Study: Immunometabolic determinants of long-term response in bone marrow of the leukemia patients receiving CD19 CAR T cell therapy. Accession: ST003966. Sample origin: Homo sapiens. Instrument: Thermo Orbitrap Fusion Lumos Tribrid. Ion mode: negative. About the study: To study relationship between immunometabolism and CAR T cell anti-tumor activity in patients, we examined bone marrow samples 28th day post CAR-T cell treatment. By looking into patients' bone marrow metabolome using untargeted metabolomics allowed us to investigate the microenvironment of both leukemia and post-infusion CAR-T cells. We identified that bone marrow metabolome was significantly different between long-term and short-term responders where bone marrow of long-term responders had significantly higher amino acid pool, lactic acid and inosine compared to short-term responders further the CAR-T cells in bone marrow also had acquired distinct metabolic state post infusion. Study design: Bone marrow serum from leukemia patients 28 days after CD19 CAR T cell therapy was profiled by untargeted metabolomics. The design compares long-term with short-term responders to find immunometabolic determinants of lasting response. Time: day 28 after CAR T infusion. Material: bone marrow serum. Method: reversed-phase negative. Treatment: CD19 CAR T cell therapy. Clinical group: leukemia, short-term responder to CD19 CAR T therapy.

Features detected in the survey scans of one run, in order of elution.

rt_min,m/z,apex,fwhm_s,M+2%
7.20,604.2327,3.6e5,3,-
7.21,199.0976,2.7e5,6,-
7.22,636.7121,1.1e6,2,-
7.22,1258.4628,9.0e5,2,-
7.22,226.9950,7.1e5,52,-
7.22,655.1850,5.6e5,3,-
7.22,647.7038,4.8e5,2,-
7.22,173.0819,4.7e5,4,-
7.22,160.8421,4.4e5,10,-
7.22,194.9886,4.0e5,46,-
7.22,343.1399,3.8e5,2,-
7.22,662.1821,3.0e5,2,-
7.22,660.1936,3.0e5,2,-
7.22,315.0988,2.1e5,3,-
7.22,297.1345,2.0e5,3,-
7.22,233.1215,1.8e5,24,-
7.22,101.9410,1.7e5,127,-
7.23,543.2814,1.1e6,3,-
7.23,224.0619,4.4e5,26,-
7.23,134.8947,2.4e5,6,-
7.23,692.1879,2.3e5,2,-
7.24,384.0471,1.1e6,2,-
7.24,682.6961,5.2e5,40,-
7.24,280.0396,4.5e5,2,-
7.24,154.9742,2.2e5,42,-
7.24,180.9735,7.2e5,126,-
7.24,190.9285,5.8e5,96,-
7.24,146.9386,5.2e5,96,-
7.24,158.9786,4.5e5,183,-
7.24,320.0324,4.5e5,3,-
7.24,377.9176,3.9e5,3,55
7.24,351.9702,3.7e5,2,-
7.24,364.0574,3.4e5,6,-
7.24,595.0671,3.4e5,2,-
7.24,589.2331,3.3e5,5,-
7.24,251.0372,2.6e5,4,-
7.24,405.1770,2.1e5,4,-
7.24,285.9085,2.0e5,137,-
7.24,310.0037,1.9e5,2,-
7.24,388.0195,1.9e5,4,-
7.24,248.9606,1.7e5,8,-
7.25,242.9435,2.3e5,43,-
7.25,146.9612,2.2e5,45,-
7.26,167.0350,1.8e5,4,-
7.28,381.0762,3.8e5,3,-
7.28,144.0455,2.4e5,3,-
7.29,209.0795,4.4e5,3,-
7.29,585.2725,3.3e5,3,-
7.29,125.0972,1.9e5,3,-
7.30,273.1244,7.0e5,3,-
7.30,255.1139,5.6e5,3,-
7.30,317.1145,4.7e5,3,-
7.31,1209.5542,3.9e5,2,-
7.32,345.1556,2.3e5,3,-
7.33,151.0401,2.0e5,3,-
7.34,349.2021,6.8e5,2,-
7.36,269.1506,3.4e5,3,-
7.36,527.2862,1.8e5,2,-
7.37,572.9961,5.5e5,2,-
7.37,440.0269,5.0e5,2,-
7.37,512.0259,4.3e5,2,-
7.37,536.0065,4.1e5,2,-
7.37,677.1314,3.9e5,2,-
7.37,518.0428,3.3e5,3,-
7.37,209.9904,3.1e5,2,-
7.37,161.0157,3.0e5,2,-
7.37,527.9982,2.9e5,3,-
7.37,442.0240,1.7e5,2,-
7.38,134.0611,1.3e6,3,-
7.38,699.1133,1.1e6,3,-
7.38,316.0374,5.1e5,3,-
7.38,539.2501,4.6e5,2,-
7.38,330.0322,3.5e5,3,-
7.38,408.0487,2.3e5,3,-
7.38,433.9735,1.8e5,3,-
7.38,357.0511,1.7e5,2,-
7.39,625.0956,9.0e5,3,-
7.39,352.0141,4.8e5,3,-
7.39,836.3278,4.5e5,2,-
7.39,627.0928,4.0e5,2,-
7.39,424.0138,3.1e5,3,-
7.39,384.0247,2.9e5,3,-
7.39,439.9861,2.6e5,3,-
7.39,430.0305,2.3e5,3,-
7.39,150.0561,2.2e5,3,-
7.39,441.9863,1.9e5,3,-
7.39,354.0112,1.7e5,3,-
7.40,609.2534,3.3e5,2,-
7.42,331.1301,7.9e5,3,-
7.42,168.9894,4.2e5,30,-
7.42,227.0926,3.3e5,3,-
7.45,201.0227,4.4e5,3,-
7.45,409.2235,2.3e5,2,-
7.46,255.1139,3.0e5,6,-
7.46,211.1339,1.7e5,3,-
7.47,273.0075,1.7e5,3,-
7.48,151.0764,3.5e5,3,-
7.48,310.0505,2.8e5,2,-
7.48,243.1238,2.2e5,4,-
7.48,622.3240,2.0e5,2,-
